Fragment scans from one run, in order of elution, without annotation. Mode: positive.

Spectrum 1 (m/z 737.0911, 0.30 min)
114.0649: 4
116.0703: 21
118.0876: 4
365.1010: 6
622.0263: 100
623.0255: 14

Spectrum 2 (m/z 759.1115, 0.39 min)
121.0641: 23
138.0905: 17
622.0276: 100
623.0300: 16

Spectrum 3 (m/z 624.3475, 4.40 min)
477.9885: 4
540.0065: 10
622.0289: 100

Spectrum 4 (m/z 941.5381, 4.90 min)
136.0762: 66
181.0978: 46
292.1288: 94
293.1325: 22
421.1728: 100
422.1777: 25
441.3061: 37
730.3745: 28
730.9519: 23
941.5343: 98

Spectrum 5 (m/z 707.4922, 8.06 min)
133.0868: 3
707.4924: 100

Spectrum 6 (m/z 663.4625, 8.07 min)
622.0273: 10
663.4653: 100

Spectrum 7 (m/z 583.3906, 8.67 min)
583.3926: 100

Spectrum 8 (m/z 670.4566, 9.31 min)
622.0290: 5
667.4105: 5
668.4055: 6
670.4547: 100

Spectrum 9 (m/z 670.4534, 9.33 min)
667.3929: 6
670.4558: 100

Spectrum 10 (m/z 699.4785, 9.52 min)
447.2954: 5
699.4754: 100

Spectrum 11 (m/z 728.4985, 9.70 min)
117.0923: 4
728.4955: 100

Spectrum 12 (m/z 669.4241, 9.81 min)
311.2934: 7
646.4275: 9
646.9156: 5
667.4012: 9
669.4269: 100

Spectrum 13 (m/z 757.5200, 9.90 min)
157.1017: 3
184.0690: 7
505.3392: 4
755.4657: 5
757.5183: 100

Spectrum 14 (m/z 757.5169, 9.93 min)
175.1307: 3
184.0735: 5
284.8196: 2
389.2482: 3
447.2968: 5
563.3757: 2
755.4697: 4
757.5206: 100

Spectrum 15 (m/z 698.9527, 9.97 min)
675.4512: 6
698.9542: 100

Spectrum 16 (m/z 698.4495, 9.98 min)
87.0395: 5
675.4459: 4
676.4605: 4
698.4508: 100

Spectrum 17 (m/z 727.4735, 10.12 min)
87.0426: 3
359.2049: 5
417.2395: 4
591.3784: 3
704.4619: 3
704.9632: 5
727.4719: 100

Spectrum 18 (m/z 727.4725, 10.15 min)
190.9008: 4
704.4612: 9
704.9688: 4
727.4700: 100

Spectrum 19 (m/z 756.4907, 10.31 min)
87.0442: 3
190.8997: 3
649.4236: 3
733.4955: 3
733.9869: 6
756.4890: 100

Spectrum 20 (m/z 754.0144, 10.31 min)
284.8168: 77
733.4889: 100

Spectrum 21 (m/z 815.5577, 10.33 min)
117.0935: 2
175.1356: 2
184.0763: 2
389.2527: 3
447.2981: 2
505.3359: 4
563.3738: 3
679.4573: 2
738.4955: 2
815.5598: 100

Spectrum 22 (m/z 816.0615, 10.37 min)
447.2928: 5
505.3511: 2
563.3718: 2
737.5186: 2
814.5530: 16
816.0623: 100

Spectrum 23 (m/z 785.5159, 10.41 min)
184.0729: 12
284.8154: 5
285.8100: 4
417.2434: 5
707.4611: 5
785.5122: 100

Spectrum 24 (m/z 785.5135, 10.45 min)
87.0453: 3
157.1231: 3
184.0739: 5
284.8140: 5
475.2834: 3
591.3661: 3
649.4176: 3
762.5076: 4
763.0039: 3
785.5119: 100

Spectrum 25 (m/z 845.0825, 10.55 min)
233.1785: 2
389.2490: 2
447.2916: 3
505.3392: 3
563.3749: 4
621.4260: 3
679.4571: 3
737.4961: 2
843.5751: 11
845.0830: 100

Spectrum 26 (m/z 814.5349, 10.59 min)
417.2483: 3
475.2921: 4
533.3286: 4
591.3828: 3
649.4102: 3
765.4844: 2
792.0304: 3
814.5312: 100

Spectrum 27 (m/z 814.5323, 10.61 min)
87.0422: 2
200.1210: 2
417.2496: 2
475.2879: 5
591.3736: 2
707.4806: 2
791.5303: 3
792.0378: 3
814.5334: 100

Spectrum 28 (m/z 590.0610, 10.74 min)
310.3144: 7
563.3816: 6
587.5392: 7
590.0643: 100

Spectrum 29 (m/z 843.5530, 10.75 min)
87.0452: 5
157.1230: 4
417.2498: 6
475.2834: 3
533.3256: 3
591.3719: 3
649.4084: 4
821.0438: 4
841.0718: 4
843.5572: 100

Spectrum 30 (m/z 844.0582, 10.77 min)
87.0449: 3
417.2493: 2
475.2796: 3
533.3282: 4
534.3288: 2
649.4104: 3
707.4537: 2
765.4922: 2
823.5363: 2
844.0562: 100

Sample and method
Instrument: maXis
This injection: method: C18 RP-UHPLC, positive, maXis Impact; run type: blank
Dataset: GFOP - Food - Plate7 cheese
MassIVE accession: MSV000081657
